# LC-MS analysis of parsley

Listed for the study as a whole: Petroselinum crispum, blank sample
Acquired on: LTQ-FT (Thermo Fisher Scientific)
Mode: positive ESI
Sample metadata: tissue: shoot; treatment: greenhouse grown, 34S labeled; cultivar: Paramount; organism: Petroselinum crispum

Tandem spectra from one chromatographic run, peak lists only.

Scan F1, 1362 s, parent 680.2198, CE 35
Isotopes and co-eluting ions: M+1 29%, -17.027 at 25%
productMz <- c(255.0629, 269.2604, 281.2523, 299.2903, 338.8454, 340.0061, 364.9503, 444.1259, 455.1658, 471.0558, 472.2086, 473.0768, 529.6558, 581.6169, 606.1540, 634.1317, 661.8311, 662.9503)
h <- c(27, 9, 12, 11, 7, 25, 53, 30, 28, 31, 25, 18, 32, 13, 9, 14, 100, 11)

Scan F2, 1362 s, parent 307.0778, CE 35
productMz <- c(130.0670, 132.0242, 142.9760, 162.8693, 176.0534, 179.0738, 197.0823, 202.2360, 214.8023, 219.0169, 247.1543, 260.9165, 271.0950, 288.9656, 299.2258)
h <- c(52, 24, 5, 5, 27, 7, 8, 8, 7, 15, 13, 100, 6, 71, 9)

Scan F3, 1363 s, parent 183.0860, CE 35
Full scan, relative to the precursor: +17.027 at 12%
productMz <- c(129.0576, 141.9118, 147.0492, 164.9858, 166.0788)
h <- c(9, 13, 57, 100, 8)

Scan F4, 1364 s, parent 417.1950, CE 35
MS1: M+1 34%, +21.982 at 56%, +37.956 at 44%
productMz <- c(169.0283, 193.1434, 283.9159, 284.9435, 290.2112, 293.3163, 296.9802, 313.0537, 319.0539, 325.2738, 327.1171, 339.2716, 357.1590, 358.1482, 371.2018, 374.4293, 397.0517, 399.1661)
h <- c(17, 9, 12, 10, 23, 30, 19, 33, 8, 8, 22, 8, 22, 15, 23, 20, 12, 100)

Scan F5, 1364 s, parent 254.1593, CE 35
productMz <- c(150.9988, 194.1585, 206.0935, 210.1859, 218.1358, 218.9865, 226.1162, 236.0171, 236.8307)
h <- c(9, 4, 16, 28, 16, 70, 4, 61, 100)

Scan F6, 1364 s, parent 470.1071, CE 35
productMz <- c(276.0292, 335.9172, 378.0426, 424.0161)
h <- c(10, 4, 16, 100)

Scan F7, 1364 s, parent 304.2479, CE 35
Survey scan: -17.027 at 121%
productMz <- c(199.1036, 200.1420, 244.0970, 257.9299, 260.0590, 262.9904, 268.2007, 273.9462, 275.9135, 286.1322, 286.9691, 296.1494)
h <- c(6, 8, 7, 17, 4, 15, 9, 5, 7, 100, 50, 6)

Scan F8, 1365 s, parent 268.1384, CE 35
productMz <- c(88.9933, 134.9477, 136.0434, 141.9322, 150.9727, 169.9236, 182.0469, 196.2005, 209.0874, 211.0655, 212.1806, 221.9229, 223.0394, 224.0475, 226.0415, 250.0816, 251.0409, 252.1443)
h <- c(18, 13, 78, 10, 30, 58, 23, 28, 30, 13, 11, 64, 25, 13, 14, 100, 72, 10)

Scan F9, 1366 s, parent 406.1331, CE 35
productMz <- c(181.0669, 182.1037, 226.9358, 234.8946, 244.2811, 257.8239, 317.8383, 345.6859, 360.0691, 362.3979, 370.1183, 388.2464, 389.2830)
h <- c(18, 7, 100, 5, 4, 5, 7, 5, 34, 8, 5, 17, 5)

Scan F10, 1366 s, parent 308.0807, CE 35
productMz <- c(130.0255, 164.0251, 180.9616, 235.0973, 263.9419, 292.0311, 301.0562)
h <- c(11, 28, 100, 14, 7, 13, 9)

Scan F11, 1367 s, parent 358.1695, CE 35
productMz <- c(129.8942, 131.9829, 148.1462, 150.0192, 159.9293, 178.0740, 196.0403, 294.7497, 298.0548, 340.2894)
h <- c(6, 6, 13, 5, 10, 100, 92, 10, 7, 24)

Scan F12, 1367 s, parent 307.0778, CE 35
productMz <- c(129.9445, 161.9869, 178.9903, 197.9744, 205.8895, 233.1523, 262.0634, 277.2521, 290.0677, 300.1929)
h <- c(68, 26, 100, 17, 21, 18, 20, 5, 14, 6)

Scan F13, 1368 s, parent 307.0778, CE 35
productMz <- c(126.9679, 129.9931, 130.9772, 162.0612, 170.1295, 179.0974, 180.0343, 188.0933, 199.0892, 203.0421, 216.8195, 220.9422, 228.0738, 233.1083, 262.9139, 280.9454, 290.9976, 301.1091)
h <- c(5, 100, 6, 5, 15, 20, 10, 18, 6, 36, 8, 32, 11, 6, 86, 5, 26, 5)

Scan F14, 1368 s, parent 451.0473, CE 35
productMz <- c(139.9530, 163.0640, 164.0351, 182.0732, 245.2451, 289.1043, 307.3529, 319.9751, 330.9288, 334.8785, 338.2811, 361.1836, 391.1641, 392.0286, 405.3014, 407.1929, 433.2184, 434.9619)
h <- c(7, 6, 11, 16, 53, 95, 6, 24, 17, 8, 10, 6, 84, 8, 11, 67, 100, 10)

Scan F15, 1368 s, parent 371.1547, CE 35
productMz <- c(132.1381, 132.9498, 177.1700, 182.1675, 208.0020, 209.0536, 227.1765, 236.9214, 238.9224, 252.2905, 258.8485, 281.1311, 286.9630, 309.2023, 335.0000, 343.2624, 352.8493, 355.1490)
h <- c(31, 50, 31, 36, 26, 22, 21, 31, 40, 18, 45, 65, 19, 20, 21, 20, 100, 61)

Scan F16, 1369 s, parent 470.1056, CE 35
productMz <- c(276.0213, 378.0192, 424.0947)
h <- c(10, 10, 100)

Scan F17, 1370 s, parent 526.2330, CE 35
productMz <- c(177.1257, 181.8462, 201.0191, 291.8996, 300.1270, 364.1459, 373.9731, 381.3234, 391.1600, 395.0701, 397.2059, 420.0505, 438.1117, 480.0248, 482.1222, 494.2974, 508.1964, 509.1363)
h <- c(26, 48, 23, 20, 100, 31, 21, 38, 45, 24, 36, 46, 47, 58, 18, 28, 92, 44)

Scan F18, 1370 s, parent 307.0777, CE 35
productMz <- c(130.0178, 131.0187, 132.0368, 163.1832, 164.1536, 176.0473, 180.9887, 200.9860, 209.0439, 218.9839, 235.0276, 243.1359, 260.9213, 288.3410, 289.1224)
h <- c(100, 7, 23, 4, 10, 19, 4, 7, 13, 12, 9, 7, 91, 4, 39)

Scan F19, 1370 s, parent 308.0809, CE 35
productMz <- c(129.9420, 162.0386, 179.0033, 197.8680, 205.9477, 233.0865, 243.1935, 243.8009, 261.2073, 262.0410, 269.8570, 289.3141, 290.0958, 300.2059)
h <- c(100, 25, 94, 16, 31, 16, 20, 35, 6, 23, 5, 6, 16, 8)

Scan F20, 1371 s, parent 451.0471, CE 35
productMz <- c(182.0665, 211.1919, 245.0040, 265.1957, 275.0844, 289.1343, 320.2411, 324.3658, 342.1880, 346.7534, 373.3543, 375.2682, 377.0478, 384.3369, 391.0480, 405.0276, 407.0615, 432.9427)
h <- c(13, 9, 39, 12, 12, 57, 17, 9, 7, 8, 5, 10, 7, 11, 93, 7, 25, 100)

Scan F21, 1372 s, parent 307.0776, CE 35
productMz <- c(129.9418, 131.0148, 161.9412, 170.1182, 178.9629, 180.0539, 188.0966, 199.0544, 203.0057, 220.9580, 232.9091, 244.7979, 263.0063, 276.6932, 291.1039, 299.7807)
h <- c(100, 5, 4, 6, 22, 6, 8, 4, 19, 15, 5, 28, 48, 18, 16, 44)

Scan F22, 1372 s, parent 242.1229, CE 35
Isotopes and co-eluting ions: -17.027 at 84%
productMz <- c(84.0012, 125.9728, 138.0352, 149.9939, 154.1329, 164.1362, 182.0774, 183.0288, 196.1204, 197.1915, 201.0849, 206.2574, 211.9518, 214.1659, 224.0765, 224.9026, 233.1193)
h <- c(6, 6, 6, 8, 4, 18, 18, 34, 42, 11, 8, 9, 7, 28, 100, 8, 10)

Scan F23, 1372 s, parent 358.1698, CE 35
productMz <- c(129.9338, 132.0010, 148.0484, 150.1106, 160.0970, 177.9767, 196.0125, 298.1825, 340.1812)
h <- c(4, 5, 17, 6, 16, 98, 100, 5, 26)

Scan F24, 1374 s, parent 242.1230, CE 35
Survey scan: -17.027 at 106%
productMz <- c(84.0243, 98.0089, 170.1278, 178.0495, 182.1779, 182.9991, 188.0218, 196.1105, 197.1066, 199.9531, 200.9945, 206.1698, 212.2591, 214.0310, 219.1005, 224.0281, 224.9472, 233.0003)
h <- c(8, 6, 5, 6, 10, 32, 6, 47, 17, 20, 38, 12, 7, 12, 6, 100, 21, 16)

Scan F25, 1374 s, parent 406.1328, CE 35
productMz <- c(131.9809, 180.1553, 181.0144, 227.0150, 244.1137, 288.8243, 300.0532, 342.2617, 360.1801, 376.1365, 385.8064, 391.2411)
h <- c(6, 8, 10, 100, 8, 6, 5, 8, 23, 5, 6, 5)

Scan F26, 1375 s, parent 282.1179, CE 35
productMz <- c(140.8433, 141.9126, 169.8894, 192.0770, 195.0727, 196.0281, 199.8454, 219.1447, 235.9591, 238.1724, 239.8954, 249.3095, 253.8188, 264.1099, 264.8123, 266.0677, 267.1935, 272.7080)
h <- c(7, 11, 8, 23, 8, 12, 100, 48, 67, 10, 10, 8, 28, 64, 14, 92, 41, 43)

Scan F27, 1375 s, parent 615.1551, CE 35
productMz <- c(357.1435, 486.0707, 540.2597, 597.2436)
h <- c(77, 100, 4, 26)

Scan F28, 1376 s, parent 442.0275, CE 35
productMz <- c(132.0648, 204.1543, 278.2748, 279.3389, 308.3234, 312.9295, 322.2231, 351.8287, 364.1750, 367.1112, 369.8542, 376.9428, 388.7869, 395.9657, 397.9341, 405.9267, 424.0623, 432.7452)
h <- c(24, 19, 16, 15, 16, 19, 59, 36, 17, 22, 46, 15, 29, 100, 25, 52, 50, 20)

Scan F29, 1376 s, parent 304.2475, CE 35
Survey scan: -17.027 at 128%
productMz <- c(178.1488, 202.0521, 222.8190, 237.9597, 257.9582, 259.2374, 263.1429, 268.3364, 273.9634, 275.9300, 286.1642, 286.9355, 295.2067)
h <- c(8, 10, 9, 4, 22, 5, 9, 7, 17, 7, 100, 57, 10)

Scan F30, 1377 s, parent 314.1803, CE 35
productMz <- c(106.8948, 131.9749, 134.9073, 182.9779, 209.7712, 234.7951, 251.0427, 253.9017, 267.7022, 269.2387, 271.2978, 272.9088, 278.7675, 286.3012, 296.0844, 297.0348, 300.0487, 304.7868)
h <- c(6, 36, 27, 26, 9, 4, 5, 9, 9, 12, 9, 14, 77, 18, 100, 38, 5, 12)

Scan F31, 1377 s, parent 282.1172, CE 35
productMz <- c(85.0903, 108.0441, 119.9463, 133.0009, 150.0381, 173.8947, 199.9293, 200.8845, 212.2016, 219.9146, 236.0018, 236.8173, 239.2993, 246.0089, 252.2938, 264.1245, 265.1592, 266.0088)
h <- c(8, 11, 12, 9, 8, 27, 86, 8, 13, 14, 34, 10, 12, 25, 12, 91, 39, 100)

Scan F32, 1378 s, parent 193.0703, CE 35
productMz <- c(128.9972, 146.8939, 156.9599, 163.1849, 164.9034, 174.9563, 175.9776)
h <- c(13, 100, 35, 5, 16, 28, 5)

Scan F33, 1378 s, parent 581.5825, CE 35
productMz <- c(297.0203, 373.1255, 374.2618, 400.1440, 442.7035, 449.3953, 450.3375, 477.0137, 483.0394, 490.9730)
h <- c(63, 72, 27, 100, 51, 75, 43, 51, 39, 75)

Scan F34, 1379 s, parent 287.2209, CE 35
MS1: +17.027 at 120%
productMz <- c(123.8687, 125.0505, 161.0907, 174.9337, 187.0521, 194.9438, 202.9381, 220.7516, 223.0207, 224.8900, 227.1746, 228.0679, 243.1176, 245.8358, 259.0674, 269.1963, 270.2333, 277.8237)
h <- c(8, 15, 6, 23, 8, 10, 100, 6, 9, 22, 10, 6, 8, 8, 9, 52, 7, 10)

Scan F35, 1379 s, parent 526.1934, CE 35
productMz <- c(182.0594, 303.0643, 318.2931, 320.0225, 396.0323, 414.0500, 435.9814, 479.9695, 508.0624)
h <- c(19, 15, 23, 12, 15, 13, 13, 51, 100)

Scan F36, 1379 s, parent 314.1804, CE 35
productMz <- c(106.9543, 132.1316, 134.9401, 183.0632, 210.0803, 242.1628, 250.2910, 255.0537, 266.1821, 268.2700, 268.9707, 270.0265, 271.1143, 273.0052, 279.0558, 296.1320, 297.0657, 300.0724)
h <- c(14, 37, 33, 24, 9, 7, 4, 5, 4, 10, 40, 5, 20, 9, 56, 100, 41, 11)

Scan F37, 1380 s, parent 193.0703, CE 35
productMz <- c(128.9755, 146.8299, 156.9076, 163.0250, 164.9155, 174.9915, 176.0928)
h <- c(9, 100, 25, 6, 16, 32, 4)

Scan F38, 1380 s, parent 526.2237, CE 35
productMz <- c(152.0451, 306.2982, 309.8168, 322.3777, 346.3324, 365.1538, 373.8986, 396.7704, 404.6572, 422.9765, 428.1628, 462.0078)
h <- c(49, 17, 81, 20, 35, 56, 42, 27, 32, 100, 23, 85)

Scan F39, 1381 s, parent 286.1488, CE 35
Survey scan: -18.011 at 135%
productMz <- c(106.8956, 124.0084, 158.9372, 161.1963, 171.0461, 188.9388, 197.2485, 198.0760, 200.7977, 224.8783, 226.1707, 227.1086, 242.9629, 244.1589, 249.3133, 268.1322, 269.0601, 271.1218)
h <- c(15, 100, 7, 9, 7, 10, 14, 5, 7, 10, 10, 10, 19, 22, 7, 64, 94, 5)

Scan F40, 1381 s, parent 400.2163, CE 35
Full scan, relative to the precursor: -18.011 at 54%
productMz <- c(132.0544, 268.0909, 269.0783, 295.7070)
h <- c(100, 8, 8, 5)

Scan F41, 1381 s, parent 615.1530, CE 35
productMz <- c(357.1818, 486.0361, 597.2363)
h <- c(81, 100, 28)

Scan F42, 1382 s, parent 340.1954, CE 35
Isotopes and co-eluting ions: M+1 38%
productMz <- c(132.0364, 144.9194, 162.8641, 174.8700, 193.9932, 208.9016, 212.8878, 235.9769, 249.2594, 284.0833, 294.0715, 297.3065, 304.3242, 317.0462, 321.0244, 322.2757, 323.1730)
h <- c(100, 10, 15, 9, 4, 9, 6, 53, 5, 7, 10, 5, 7, 24, 4, 39, 5)

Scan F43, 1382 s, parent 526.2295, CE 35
productMz <- c(165.0321, 165.9670, 244.0206, 292.2646, 317.1246, 347.2397, 348.0729, 351.2553, 365.4490, 371.3887, 394.0226, 396.7410, 412.2213, 439.2394, 442.0922, 446.1614, 466.1711, 480.2203)
h <- c(26, 36, 25, 18, 24, 29, 31, 29, 20, 28, 18, 100, 21, 57, 17, 20, 50, 18)

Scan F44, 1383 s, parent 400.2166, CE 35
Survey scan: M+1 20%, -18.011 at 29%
productMz <- c(131.9481, 269.0629)
h <- c(100, 7)

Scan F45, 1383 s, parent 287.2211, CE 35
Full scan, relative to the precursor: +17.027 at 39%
productMz <- c(123.9697, 125.0350, 163.0649, 174.9450, 187.2343, 201.2594, 203.0586, 215.0686, 223.0378, 225.0445, 227.0675, 241.2218, 242.2428, 242.8831, 251.0278, 269.1461, 269.8730, 271.1783)
h <- c(13, 22, 10, 11, 7, 10, 100, 12, 15, 21, 11, 15, 7, 11, 11, 60, 22, 11)

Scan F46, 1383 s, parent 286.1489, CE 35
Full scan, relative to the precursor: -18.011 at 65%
productMz <- c(107.0824, 123.9519, 170.8188, 185.1252, 196.0965, 197.1742, 224.1225, 225.0163, 242.2260, 243.2385, 245.2391, 257.2997, 269.0012)
h <- c(4, 31, 8, 10, 5, 7, 7, 7, 7, 5, 4, 7, 100)

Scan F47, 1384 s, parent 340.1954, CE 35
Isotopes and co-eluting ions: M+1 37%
productMz <- c(129.9569, 132.0311, 210.9112, 212.8525, 236.0176, 243.8461, 265.1575, 271.0385, 276.9842, 284.3142, 294.1817, 295.0532, 296.0550, 305.1530, 309.6797, 316.9140, 322.3000, 323.1551)
h <- c(8, 100, 7, 18, 44, 9, 7, 9, 8, 9, 9, 17, 7, 9, 8, 18, 46, 22)

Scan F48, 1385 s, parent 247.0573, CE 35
productMz <- c(118.9839, 121.1290, 127.0486, 134.1398, 149.1367, 162.9990, 171.8987, 173.0116, 175.1405, 186.8325, 200.9107, 202.9016, 205.0838, 216.8489, 219.0078, 229.0063, 229.9541, 232.0573)
h <- c(11, 8, 8, 10, 5, 8, 5, 12, 6, 17, 14, 8, 5, 5, 9, 100, 5, 22)

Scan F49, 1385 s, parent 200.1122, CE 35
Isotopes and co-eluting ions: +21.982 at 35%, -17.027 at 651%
productMz <- c(70.9278, 84.0621, 122.0168, 125.9327, 130.0242, 134.1072, 136.0338, 140.1266, 151.9002, 154.0680, 155.9220, 157.8829, 158.8584, 164.0716, 172.0510, 181.9706, 182.9814, 183.8959)
h <- c(6, 8, 13, 7, 7, 5, 11, 8, 20, 25, 5, 8, 23, 19, 23, 100, 41, 4)

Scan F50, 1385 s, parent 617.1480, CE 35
productMz <- c(359.2212, 470.1503, 488.1508, 599.1035)
h <- c(70, 7, 100, 24)

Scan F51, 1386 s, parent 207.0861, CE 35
productMz <- c(88.9923, 126.8757, 128.8660, 133.0314, 145.0895, 146.9001, 151.0046, 160.9489, 163.1369, 176.1340, 177.0811, 179.1047, 189.0946)
h <- c(22, 5, 17, 47, 24, 19, 100, 11, 5, 5, 5, 7, 81)

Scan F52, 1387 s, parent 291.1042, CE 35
productMz <- c(129.0175, 152.9288, 162.0787, 175.0292, 185.0642, 217.9436, 221.2667, 232.0159, 233.0485, 244.0833, 244.9980, 249.1749, 255.2021, 263.0842, 273.3257)
h <- c(100, 7, 12, 6, 26, 6, 6, 9, 4, 6, 33, 10, 5, 11, 47)

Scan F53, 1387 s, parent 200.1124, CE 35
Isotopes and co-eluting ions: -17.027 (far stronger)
productMz <- c(83.0508, 83.9533, 95.9826, 101.9556, 122.1361, 126.0244, 128.1069, 134.0177, 136.0444, 151.9959, 154.0962, 156.1791, 158.1001, 158.9988, 163.9947, 172.2224, 182.1310, 183.0523)
h <- c(6, 6, 7, 5, 5, 6, 5, 5, 6, 12, 32, 7, 8, 15, 13, 12, 100, 21)

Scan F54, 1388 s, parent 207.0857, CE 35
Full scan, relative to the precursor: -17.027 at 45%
productMz <- c(88.9971, 110.8462, 128.9120, 133.0481, 145.0219, 147.0085, 150.9936, 161.0394, 162.9752, 175.1120, 176.1375, 176.9582, 179.0008, 188.9617, 191.0457)
h <- c(30, 9, 16, 54, 35, 13, 100, 8, 4, 5, 6, 7, 8, 79, 5)

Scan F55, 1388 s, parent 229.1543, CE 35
productMz <- c(70.0118, 114.0168, 123.9874, 128.9472, 141.9917, 146.8828, 170.1194, 210.9880)
h <- c(19, 5, 8, 5, 100, 6, 10, 26)

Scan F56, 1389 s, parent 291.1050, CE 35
productMz <- c(126.9085, 128.9855, 149.0239, 153.0264, 175.0861, 185.0638, 192.8799, 201.9815, 219.0806, 231.2466, 231.9402, 245.0811, 249.1621, 255.1068, 262.9193, 267.9612, 273.0389, 274.2120)
h <- c(5, 100, 15, 13, 9, 33, 10, 9, 8, 7, 14, 41, 12, 9, 7, 9, 61, 5)

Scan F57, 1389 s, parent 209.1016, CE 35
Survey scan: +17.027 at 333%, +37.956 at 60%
productMz <- c(123.0399, 133.0207, 144.9810, 147.0585, 151.1819, 153.0639, 163.1314, 167.0046, 168.1070, 173.0061, 177.0316, 181.1263, 191.0607, 191.9860, 192.9588, 194.0256)
h <- c(7, 4, 5, 5, 11, 6, 20, 10, 27, 7, 11, 19, 69, 7, 6, 100)

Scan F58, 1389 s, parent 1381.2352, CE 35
productMz <- c(1201.0638)
h <- c(100)

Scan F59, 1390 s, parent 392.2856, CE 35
productMz <- c(121.9243, 146.9507, 148.9242, 149.9913, 166.8879, 168.0620, 196.1476, 244.0242, 247.2377, 279.0702, 279.9903, 332.2957, 333.1587, 346.1541, 347.8525, 356.1010, 374.1161, 375.1469)
h <- c(4, 5, 100, 57, 19, 11, 8, 8, 4, 12, 29, 4, 5, 6, 4, 6, 22, 8)

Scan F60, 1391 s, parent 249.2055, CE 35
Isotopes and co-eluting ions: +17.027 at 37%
productMz <- c(101.0692, 115.0544, 173.1107, 174.9823, 188.9809, 192.9101, 203.0811, 231.0737)
h <- c(7, 35, 100, 10, 5, 10, 6, 36)

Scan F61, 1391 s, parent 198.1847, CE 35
productMz <- c(66.9853, 68.9164, 70.9623, 72.0610, 80.9349, 83.0463, 93.0083, 94.9757, 97.1135, 100.0539, 107.0730, 111.0989, 114.0681, 121.1260, 125.1037, 128.0794, 162.9642, 180.0317)
h <- c(19, 43, 19, 21, 44, 90, 44, 53, 100, 31, 45, 27, 38, 54, 21, 30, 32, 85)

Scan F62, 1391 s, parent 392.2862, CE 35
productMz <- c(147.0850, 148.9567, 150.0040, 167.0099, 168.0464, 245.9464, 260.9125, 278.8132, 279.8742, 287.8963, 345.9551, 347.9374, 356.0952, 374.2102, 375.2081)
h <- c(6, 100, 46, 46, 14, 4, 12, 13, 33, 6, 11, 7, 12, 30, 12)

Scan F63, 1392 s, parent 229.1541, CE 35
productMz <- c(113.8555, 124.0364, 128.9586, 141.9362, 170.0076, 211.0233)
h <- c(5, 8, 5, 100, 11, 26)

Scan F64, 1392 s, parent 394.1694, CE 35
productMz <- c(136.9545, 146.9718, 149.1310, 178.9632, 196.8867, 229.0984, 289.9761, 310.6885, 348.0176, 350.3100, 358.7095, 363.8162, 375.9104, 377.1051)
h <- c(9, 18, 10, 39, 100, 7, 5, 5, 9, 6, 5, 5, 6, 6)

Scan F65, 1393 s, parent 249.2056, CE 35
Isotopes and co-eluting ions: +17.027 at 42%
productMz <- c(114.9258, 116.8947, 172.8988, 174.8815, 193.0310, 206.9746, 230.9995)
h <- c(34, 13, 100, 8, 4, 4, 33)

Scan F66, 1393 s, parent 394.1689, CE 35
productMz <- c(119.0987, 137.0404, 146.9967, 178.9667, 196.8483, 308.0109, 310.9362, 323.0086, 332.0728, 347.9753, 350.1462)
h <- c(5, 15, 22, 84, 100, 7, 13, 5, 6, 9, 9)

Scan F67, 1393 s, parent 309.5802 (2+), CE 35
productMz <- c(129.9304, 164.0118, 180.1747, 181.0670, 244.4199, 262.9176, 271.4832, 277.5702, 291.0866, 300.5101, 301.1840, 359.1226, 360.0875, 413.1717, 487.3430, 488.1272, 489.2353, 542.1649)
h <- c(100, 10, 8, 21, 28, 9, 29, 45, 9, 82, 10, 89, 9, 10, 8, 62, 11, 15)

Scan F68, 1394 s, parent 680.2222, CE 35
productMz <- c(298.8867, 365.0686, 454.6709, 471.7352, 472.6618, 487.5162, 488.9467, 530.3098, 603.8641, 644.3622, 661.6888, 663.1442)
h <- c(83, 19, 37, 17, 69, 12, 31, 51, 31, 100, 24, 65)

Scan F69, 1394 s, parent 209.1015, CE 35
productMz <- c(103.1431, 148.8238, 151.0699, 152.8638, 163.0385, 164.9003, 167.0837, 168.1030, 177.0114, 181.0172, 191.0947, 192.0357, 192.9640, 194.1131)
h <- c(4, 4, 8, 5, 21, 7, 8, 29, 17, 17, 59, 6, 5, 100)

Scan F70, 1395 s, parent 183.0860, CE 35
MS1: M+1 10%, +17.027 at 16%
productMz <- c(129.0261, 141.9372, 146.9271, 164.9457, 165.9717)
h <- c(10, 14, 54, 100, 5)

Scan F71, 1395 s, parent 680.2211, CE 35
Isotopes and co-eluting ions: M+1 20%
productMz <- c(280.9149, 298.9257, 306.7463, 337.8920, 346.0412, 356.9724, 364.9081, 434.8520, 437.2466, 468.4309, 472.1405, 488.3598, 532.9268, 606.9072)
h <- c(54, 47, 22, 17, 17, 55, 48, 26, 15, 37, 100, 20, 35, 10)

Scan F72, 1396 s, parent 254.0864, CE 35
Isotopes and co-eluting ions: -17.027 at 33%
productMz <- c(175.9309, 193.9109, 206.1332, 208.0261, 209.8989, 218.1866, 219.0774, 236.0660, 236.8307)
h <- c(7, 4, 18, 4, 36, 38, 57, 79, 100)

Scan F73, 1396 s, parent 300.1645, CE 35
productMz <- c(106.9050, 135.9773, 199.0123, 202.1943, 238.0183, 254.0609, 255.0497, 256.2013, 257.1913, 265.1519, 269.0453, 282.0779, 283.0549, 284.0854, 286.1035)
h <- c(12, 8, 6, 19, 5, 10, 11, 7, 7, 5, 8, 50, 25, 6, 100)

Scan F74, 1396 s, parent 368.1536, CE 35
productMz <- c(117.9691, 132.0370, 187.9430, 200.1184, 206.0316, 216.1360, 221.1548, 227.9729, 237.1145, 239.0810, 281.3238, 310.0845, 324.0598, 326.1848, 332.3774, 350.1372, 351.3791, 359.1054)
h <- c(21, 58, 66, 21, 100, 13, 18, 11, 15, 41, 28, 31, 55, 39, 61, 32, 11, 13)
